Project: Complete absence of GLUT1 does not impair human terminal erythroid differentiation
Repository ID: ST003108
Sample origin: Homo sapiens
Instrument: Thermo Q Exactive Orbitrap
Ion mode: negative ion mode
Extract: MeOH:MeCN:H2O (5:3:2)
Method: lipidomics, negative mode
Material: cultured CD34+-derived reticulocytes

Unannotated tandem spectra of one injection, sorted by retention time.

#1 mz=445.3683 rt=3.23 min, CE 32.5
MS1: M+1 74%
mz,intensity
65.9122,33
79.9326,37
92.1033,100
100.9079,41
134.8302,39
137.9802,37
162.0678,91
177.0906,83
323.3947,49

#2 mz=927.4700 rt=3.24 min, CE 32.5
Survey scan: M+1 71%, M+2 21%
mz,intensity
78.9574,44
92.0980,100
92.1041,69
283.2645,57
306.9128,35
327.8890,32
673.6703,46

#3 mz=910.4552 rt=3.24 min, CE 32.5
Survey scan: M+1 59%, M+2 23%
mz,intensity
72.7217,80
73.5867,78
112.4315,94
148.2010,100
283.2639,100
311.8721,84
567.5568,85

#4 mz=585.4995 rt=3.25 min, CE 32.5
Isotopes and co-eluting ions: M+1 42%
mz,intensity
50.9440,57
92.1025,84
133.0601,68
426.2154,86
470.1667,88
580.7670,100

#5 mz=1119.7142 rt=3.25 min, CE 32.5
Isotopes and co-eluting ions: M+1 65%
mz,intensity
83.0125,68
92.1010,43
103.9474,19
205.1591,76
221.1186,38
641.3792,24
683.3859,70
691.9072,25
877.5731,25
901.5439,100
1119.7197,56

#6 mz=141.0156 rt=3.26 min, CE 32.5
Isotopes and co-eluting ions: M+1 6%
mz,intensity
59.0123,100
92.0991,3

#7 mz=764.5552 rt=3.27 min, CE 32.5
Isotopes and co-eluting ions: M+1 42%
mz,intensity
59.0124,3
61.9869,100
78.9575,16
168.0419,10
227.2010,9
255.2337,8
687.5399,3
689.5462,2
690.5529,7

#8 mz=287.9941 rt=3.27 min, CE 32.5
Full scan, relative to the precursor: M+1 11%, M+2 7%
mz,intensity
59.0124,100
92.0968,11
92.1027,18
227.9741,8

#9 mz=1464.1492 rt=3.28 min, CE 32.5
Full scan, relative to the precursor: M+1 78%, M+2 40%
mz,intensity
147.8331,9
168.0419,49
320.1781,8
418.3167,9
687.5452,100
946.9733,8

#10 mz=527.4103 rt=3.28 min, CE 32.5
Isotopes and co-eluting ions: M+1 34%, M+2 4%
mz,intensity
95.0487,16
97.0644,100
159.0650,37
196.7901,9
286.8890,13
395.4110,12
396.4208,12

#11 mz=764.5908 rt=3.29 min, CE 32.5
mz,intensity
59.0123,3
61.9869,100
78.9575,18
92.1029,5
168.0421,12
227.2013,9
255.2320,11
279.2327,4
280.2383,2
303.2329,3
304.2383,3
305.2411,3
687.5430,5
690.5538,6

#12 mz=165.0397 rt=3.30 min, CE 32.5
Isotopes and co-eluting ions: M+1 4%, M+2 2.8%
mz,intensity
74.9893,8
91.0205,2
92.1004,4
92.9999,3
121.0280,3
149.0083,100
165.0399,18

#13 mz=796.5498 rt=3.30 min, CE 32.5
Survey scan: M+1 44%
mz,intensity
78.9575,65
117.0161,15
171.8960,17
180.9184,19
187.8539,22
404.8624,16
405.2763,100
540.1676,19

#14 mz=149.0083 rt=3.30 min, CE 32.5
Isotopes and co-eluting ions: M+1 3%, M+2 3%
mz,intensity
65.0131,4
74.9894,7
90.8769,4
92.1022,12
121.9739,4
149.0085,100

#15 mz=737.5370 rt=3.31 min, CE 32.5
mz,intensity
73.0034,37
74.0914,38
78.9576,57
79.0401,34
94.9070,36
140.0099,38
253.2168,61
255.2316,50
258.7389,45
302.2193,47
303.2323,100
304.2369,97
327.0961,43
427.6863,43
661.8500,52

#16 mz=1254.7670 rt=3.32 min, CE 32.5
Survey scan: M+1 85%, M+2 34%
mz,intensity
92.1014,100
103.9899,27
116.1158,26
160.7998,26
246.1857,25
249.1218,27
440.9390,26

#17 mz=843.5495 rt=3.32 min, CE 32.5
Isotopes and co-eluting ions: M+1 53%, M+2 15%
mz,intensity
59.0124,5
61.9869,100
78.9573,2
92.0978,5
92.1040,3
255.2336,6
256.2352,8
257.2390,4
303.2330,10
304.2360,13
305.2395,6
306.2419,3
434.1462,2

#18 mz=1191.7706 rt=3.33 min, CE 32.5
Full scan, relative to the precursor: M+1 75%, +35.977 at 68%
mz,intensity
83.0125,22
92.0995,100
131.1323,16
160.8122,17
205.1589,41
221.1546,67
231.1751,27
277.1802,58
392.0641,19
482.9497,18
518.8431,19
607.3986,43
751.4442,27
915.5895,31
969.5992,25
1023.9417,20
1191.7568,28

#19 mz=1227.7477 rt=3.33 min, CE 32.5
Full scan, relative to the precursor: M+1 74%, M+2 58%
mz,intensity
92.0978,100
92.1042,91
579.6519,38
951.9448,45
1181.0317,43

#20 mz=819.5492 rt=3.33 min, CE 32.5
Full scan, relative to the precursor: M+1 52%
mz,intensity
59.0122,6
61.9869,100
92.0994,8
92.1047,4
203.1310,2
255.2334,9
256.2371,13
257.2389,4
279.2323,20
280.2361,22
281.2397,10
282.2426,5
303.2318,3
313.9655,2
476.4608,2
619.2246,3
743.7939,2
745.5401,3

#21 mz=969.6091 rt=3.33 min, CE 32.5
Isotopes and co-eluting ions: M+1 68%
mz,intensity
67.9923,88
82.1100,84
109.8657,80
257.1544,93
391.4699,100

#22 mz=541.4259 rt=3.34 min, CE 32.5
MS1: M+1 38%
mz,intensity
57.0331,2
83.0488,8
92.0986,5
92.1039,3
109.0642,2
111.0801,100
123.1182,2
173.0807,36
210.2233,2
237.1999,2
270.9740,2
541.4276,19

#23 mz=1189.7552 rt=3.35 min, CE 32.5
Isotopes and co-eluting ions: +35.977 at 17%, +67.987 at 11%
mz,intensity
92.1022,100
204.0487,24
221.1516,27
283.0969,27
347.1644,30
589.6194,27
735.5012,27
1098.5862,35
1113.5161,26

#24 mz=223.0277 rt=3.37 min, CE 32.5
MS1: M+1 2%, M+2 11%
mz,intensity
59.0123,1
69.9088,1
74.9892,6
92.1004,3
92.9998,2
149.0085,4
206.9962,2
223.0278,100

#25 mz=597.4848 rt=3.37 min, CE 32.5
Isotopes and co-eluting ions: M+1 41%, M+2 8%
mz,intensity
51.9042,4
61.9869,100
92.0972,8
92.1028,14
572.2422,4

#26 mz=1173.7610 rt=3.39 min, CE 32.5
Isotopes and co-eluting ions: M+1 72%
mz,intensity
92.0973,7
92.1028,13
105.9460,3
244.2326,4
257.1546,61
277.1810,14
375.1039,4
387.2184,13
459.2381,4
605.3809,9
627.1308,4
680.4212,4
694.7637,4
1173.7598,100

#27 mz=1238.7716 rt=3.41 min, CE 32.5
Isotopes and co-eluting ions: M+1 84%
mz,intensity
92.0988,100
134.0630,29
267.9731,34
449.2960,38
471.0354,30
516.5208,32
581.4486,31
647.4769,33
908.7531,37

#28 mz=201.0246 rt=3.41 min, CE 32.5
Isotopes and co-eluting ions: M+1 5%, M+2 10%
mz,intensity
59.0124,100
87.0075,3
92.1028,3
125.0958,2
157.0347,7
159.0140,3
201.0253,13

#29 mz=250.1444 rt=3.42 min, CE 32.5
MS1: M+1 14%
mz,intensity
56.2887,4
92.0981,15
250.1442,100

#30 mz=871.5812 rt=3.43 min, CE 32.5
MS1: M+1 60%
mz,intensity
61.9869,100
78.9577,4
85.9361,2
92.1032,9
123.1463,3
283.2640,4
284.2671,7
303.2330,13
304.2360,12
305.2379,4
307.2641,4
868.1838,3

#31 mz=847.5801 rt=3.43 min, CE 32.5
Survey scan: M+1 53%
mz,intensity
59.0124,5
61.9869,100
92.1011,22
279.2332,11
280.2373,11
281.2433,11
284.2671,6
303.2327,11
398.8665,6
614.8449,5

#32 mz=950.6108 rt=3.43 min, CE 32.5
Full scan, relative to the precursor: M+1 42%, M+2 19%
mz,intensity
76.9916,20
92.1005,100
141.0159,77
336.1314,24
808.2478,29

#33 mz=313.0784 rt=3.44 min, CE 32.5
mz,intensity
52.9969,6
74.9894,16
80.9841,8
91.0206,100

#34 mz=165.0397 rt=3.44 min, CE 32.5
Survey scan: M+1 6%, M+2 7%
mz,intensity
74.9893,7
79.9558,2
91.0208,3
93.0000,4
121.0281,5
149.0084,100
165.0399,21

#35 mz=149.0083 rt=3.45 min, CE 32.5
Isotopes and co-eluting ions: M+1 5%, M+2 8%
mz,intensity
65.0130,12
65.9970,10
92.1001,24
149.0082,100

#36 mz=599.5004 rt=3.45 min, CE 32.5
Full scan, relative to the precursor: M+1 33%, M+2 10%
mz,intensity
56.0943,7
61.9868,100
62.0706,8
71.1849,7
86.4481,10
92.1028,28
99.3301,8
103.4067,9

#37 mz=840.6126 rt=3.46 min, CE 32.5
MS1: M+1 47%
mz,intensity
59.0123,26
82.9441,9
92.1020,19
124.1249,9
234.8640,10
255.2318,47
303.2324,100
305.2487,18
316.2985,11

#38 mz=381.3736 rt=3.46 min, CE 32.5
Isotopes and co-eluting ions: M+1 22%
mz,intensity
80.8195,21
163.4042,21
188.2473,20
210.3046,21
270.7627,22
276.1835,20
381.3754,100

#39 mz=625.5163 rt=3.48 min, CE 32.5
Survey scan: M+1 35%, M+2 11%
mz,intensity
61.9869,100
92.0995,13
99.0283,9
103.0633,12
164.1103,11
454.0922,10
518.2526,10

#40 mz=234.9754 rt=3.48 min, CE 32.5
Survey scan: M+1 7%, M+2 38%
mz,intensity
59.0124,100
131.9716,2
148.9379,3
207.9516,6

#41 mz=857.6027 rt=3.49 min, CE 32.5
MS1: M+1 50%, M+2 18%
mz,intensity
61.9869,100
78.0639,3
92.1009,13
262.1261,4
281.2465,3
303.2331,7
304.2353,7
305.2422,4
450.9361,4
491.1511,4

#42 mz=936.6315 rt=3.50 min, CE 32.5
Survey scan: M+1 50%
mz,intensity
71.0814,26
73.9289,29
73.9329,26
78.9484,25
92.1027,100
141.0160,69
246.0161,31
569.5704,38

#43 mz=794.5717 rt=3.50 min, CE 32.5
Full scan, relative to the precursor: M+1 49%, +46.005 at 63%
mz,intensity
55.9441,11
78.9572,14
92.1011,54
255.2315,23
281.2497,69
283.2643,54
305.2504,15
323.2079,14
331.2636,100
333.2787,73
347.1761,14
445.9269,14
471.0255,16
660.3741,15
720.3238,13

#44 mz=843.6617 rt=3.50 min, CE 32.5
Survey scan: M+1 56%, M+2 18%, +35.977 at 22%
mz,intensity
61.9868,30
78.9577,100
168.0420,92
305.2483,32
306.2527,27
715.0310,14
743.7996,13
769.6237,94

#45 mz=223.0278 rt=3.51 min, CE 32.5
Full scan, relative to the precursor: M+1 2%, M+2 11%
mz,intensity
59.0123,6
61.9866,3
62.9656,2
74.9893,4
92.0985,7
223.0278,100

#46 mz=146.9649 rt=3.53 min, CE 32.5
mz,intensity
61.9869,100

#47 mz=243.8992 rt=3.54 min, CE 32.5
mz,intensity
61.9869,100
115.9191,5
197.9059,26
219.7735,3
243.8994,14

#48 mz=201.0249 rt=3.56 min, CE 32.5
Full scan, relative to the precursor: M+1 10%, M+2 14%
mz,intensity
59.0124,100
61.9869,2
157.0347,9
159.0136,3
201.0246,15

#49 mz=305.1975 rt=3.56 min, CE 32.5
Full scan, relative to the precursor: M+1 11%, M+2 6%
mz,intensity
77.8875,15
186.9198,17
219.0867,100
287.2350,18
289.1662,61
305.1977,97

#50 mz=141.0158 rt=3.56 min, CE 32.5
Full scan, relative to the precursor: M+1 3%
mz,intensity
59.0124,100

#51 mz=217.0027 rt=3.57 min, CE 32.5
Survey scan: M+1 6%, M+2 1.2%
mz,intensity
59.0123,100
61.9869,40
132.9807,3
170.8862,19
174.9915,35
217.0022,20

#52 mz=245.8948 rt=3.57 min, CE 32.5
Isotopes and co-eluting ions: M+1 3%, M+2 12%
mz,intensity
61.9869,100
142.1199,3
199.9010,29
245.8950,16

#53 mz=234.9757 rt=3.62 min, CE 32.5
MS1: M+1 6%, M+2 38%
mz,intensity
59.0123,100
131.9714,2
148.9377,5
207.9517,7

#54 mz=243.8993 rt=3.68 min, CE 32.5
mz,intensity
61.9869,100
115.9194,5
151.9126,2
197.9057,33
243.8989,15

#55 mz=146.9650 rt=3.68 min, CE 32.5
mz,intensity
61.9869,100

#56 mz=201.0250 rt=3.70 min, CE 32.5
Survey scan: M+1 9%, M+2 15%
mz,intensity
59.0123,100
61.9868,7
99.9242,5
157.0346,8
159.0139,2
201.0244,16

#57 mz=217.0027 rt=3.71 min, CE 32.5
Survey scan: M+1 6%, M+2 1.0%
mz,intensity
59.0124,100
61.9868,57
132.9802,3
170.8864,26
174.9915,35
217.0023,21

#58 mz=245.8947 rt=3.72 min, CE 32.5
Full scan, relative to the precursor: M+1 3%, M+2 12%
mz,intensity
61.9868,100
85.9952,3
92.0986,9
92.1039,7
196.9928,4
199.9010,29
245.8947,13

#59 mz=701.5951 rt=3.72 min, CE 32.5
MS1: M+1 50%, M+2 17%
mz,intensity
59.0123,100
165.1372,17
210.8925,22
265.1837,19
357.2985,19
387.2775,27
519.4757,20
641.5729,60

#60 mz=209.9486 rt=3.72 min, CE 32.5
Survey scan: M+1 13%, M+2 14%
mz,intensity
61.9869,100
209.9485,42
